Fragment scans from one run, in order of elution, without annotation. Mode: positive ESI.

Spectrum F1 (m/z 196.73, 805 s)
60.80 (435), 67.18 (165), 112.93 (178), 116.80 (306), 120.77 (790), 122.77 (257), 125.78 (221), 130.78 (356), 134.74 (417), 138.75 (999), 138.95 (190), 140.75 (214), 140.94 (227), 156.73 (631), 168.90 (251), 170.71 (190), 174.65 (300), 174.72 (429)

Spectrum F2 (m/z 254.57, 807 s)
45.14 (339), 81.53 (413), 96.78 (358), 140.71 (348), 151.72 (358), 158.69 (321), 165.65 (312), 171.88 (495), 178.67 (413), 179.51 (339), 182.79 (303), 184.69 (358), 216.62 (458), 230.58 (431), 234.60 (999), 235.60 (651), 238.60 (312), 252.59 (376)

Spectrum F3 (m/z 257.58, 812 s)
50.90 (371), 90.33 (466), 140.87 (380), 144.69 (400), 154.70 (409), 158.69 (638), 170.71 (485), 182.64 (466), 187.74 (390), 198.63 (447), 199.69 (504), 200.65 (409), 216.62 (466), 222.56 (495), 234.60 (999), 239.59 (523), 253.57 (542), 254.58 (390)

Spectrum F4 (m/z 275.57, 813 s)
60.44 (171), 65.68 (168), 123.98 (120), 134.74 (152), 150.70 (139), 158.69 (158), 160.67 (190), 180.69 (168), 184.29 (164), 198.63 (746), 199.63 (240), 216.62 (455), 219.61 (130), 226.59 (133), 234.60 (999), 236.60 (177), 238.23 (155), 252.59 (297)

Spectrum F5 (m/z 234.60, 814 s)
54.95 (386), 63.37 (456), 104.88 (350), 165.89 (473), 175.67 (377), 178.65 (403), 182.67 (359), 185.66 (552), 188.67 (368), 198.63 (394), 200.65 (412), 203.64 (368), 203.83 (438), 209.63 (420), 216.12 (377), 216.61 (482), 230.59 (368), 234.60 (999)

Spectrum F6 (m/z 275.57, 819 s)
74.68 (227), 92.88 (275), 101.80 (227), 108.90 (248), 134.75 (264), 152.73 (248), 183.64 (428), 185.66 (280), 196.49 (264), 198.64 (814), 199.63 (243), 206.09 (227), 211.93 (238), 216.62 (507), 234.60 (999), 236.60 (513), 252.59 (370), 253.55 (275)

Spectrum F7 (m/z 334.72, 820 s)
144.89 (386), 158.70 (369), 178.13 (336), 178.80 (386), 188.77 (361), 223.80 (344), 257.40 (445), 258.52 (999), 259.52 (529), 271.98 (445), 276.50 (688), 277.49 (352), 291.44 (369), 294.48 (881), 295.48 (470), 298.46 (462), 308.45 (361), 312.47 (478)

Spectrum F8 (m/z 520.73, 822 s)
134.53 (619), 192.74 (510), 320.40 (630), 335.72 (532), 347.41 (652), 347.96 (565), 424.35 (695), 432.18 (500), 437.16 (662), 444.10 (630), 450.82 (879), 456.62 (532), 459.15 (489), 478.09 (706), 497.75 (500), 498.27 (489), 506.76 (999), 507.25 (521)

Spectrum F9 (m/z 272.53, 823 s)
136.72 (296), 136.74 (361), 146.69 (379), 152.74 (518), 182.72 (398), 186.67 (472), 195.63 (333), 198.63 (324), 212.61 (389), 214.59 (333), 216.62 (999), 220.60 (204), 224.79 (213), 228.54 (324), 233.76 (268), 234.60 (749), 260.54 (472), 262.42 (389)

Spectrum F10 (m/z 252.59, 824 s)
120.78 (308), 122.91 (370), 148.76 (274), 161.67 (246), 166.68 (329), 169.66 (308), 176.64 (322), 178.18 (349), 190.17 (418), 191.66 (267), 198.64 (705), 204.51 (267), 204.65 (506), 208.61 (274), 210.68 (281), 216.62 (952), 234.61 (999), 252.58 (479)

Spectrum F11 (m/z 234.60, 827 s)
86.02 (504), 125.76 (611), 126.34 (405), 130.82 (537), 135.45 (454), 138.76 (363), 140.71 (372), 150.74 (999), 168.68 (471), 174.72 (570), 178.66 (570), 181.06 (239), 184.70 (471), 187.66 (430), 198.64 (602), 212.62 (454), 216.62 (660), 217.63 (372)

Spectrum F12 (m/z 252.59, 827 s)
60.51 (474), 74.47 (449), 83.11 (390), 93.93 (423), 136.25 (457), 149.69 (457), 156.66 (372), 156.87 (381), 164.74 (423), 168.31 (508), 198.63 (737), 199.64 (432), 216.62 (965), 217.63 (440), 234.60 (999), 236.60 (474), 242.06 (440), 252.59 (390)

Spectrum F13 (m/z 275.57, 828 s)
89.91 (143), 101.95 (188), 115.79 (177), 122.90 (160), 130.89 (239), 143.40 (164), 158.70 (150), 169.69 (150), 170.87 (170), 178.65 (174), 179.23 (242), 198.64 (396), 200.65 (143), 216.62 (693), 234.61 (999), 234.66 (150), 235.60 (177), 236.60 (355)

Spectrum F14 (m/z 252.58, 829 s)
76.47 (292), 97.85 (357), 116.76 (337), 134.85 (292), 148.75 (344), 168.67 (331), 183.57 (305), 191.65 (324), 194.62 (311), 198.15 (357), 198.64 (934), 200.63 (305), 216.61 (441), 216.63 (350), 218.62 (350), 224.10 (318), 234.60 (999), 236.56 (311)

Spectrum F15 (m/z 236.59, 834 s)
85.31 (447), 113.01 (543), 115.77 (438), 116.76 (473), 136.72 (473), 141.81 (464), 165.70 (430), 169.76 (447), 173.69 (464), 182.67 (482), 184.79 (447), 188.69 (438), 190.66 (482), 212.62 (526), 213.62 (491), 216.62 (885), 234.60 (999), 236.56 (421)

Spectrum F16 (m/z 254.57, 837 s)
64.66 (515), 66.62 (537), 80.21 (568), 120.78 (579), 165.65 (421), 172.16 (389), 183.64 (484), 185.19 (463), 198.64 (852), 199.63 (431), 202.64 (537), 210.63 (452), 211.58 (547), 216.62 (989), 230.59 (515), 234.61 (673), 236.59 (537), 252.58 (999)

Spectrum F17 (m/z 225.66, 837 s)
59.23 (418), 108.47 (403), 116.80 (372), 118.48 (380), 118.77 (349), 120.78 (627), 124.88 (418), 134.74 (356), 134.89 (294), 138.76 (604), 143.74 (395), 156.74 (999), 159.74 (372), 163.72 (364), 174.73 (581), 176.71 (364), 184.70 (372), 194.71 (364)

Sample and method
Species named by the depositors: Bryozoans and Tunicates
MS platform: maXis
Study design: Benthic interaction samples (mostly bryozoans and tunicates) were collected from ARMS plates in Moorea.
Preparation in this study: Extracted with ethyl acetate and methanol; UPLC-MS/MS on a Bruker maXis qTOF.
This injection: extract: ethyl acetate and methanol; setting: ARMS plates, Moorea, Pacific Ocean; method: UPLC-MS/MS qTOF maXis
Title: Moorea Interactions 2014 UPLC-MS/MS qTOF Maxis
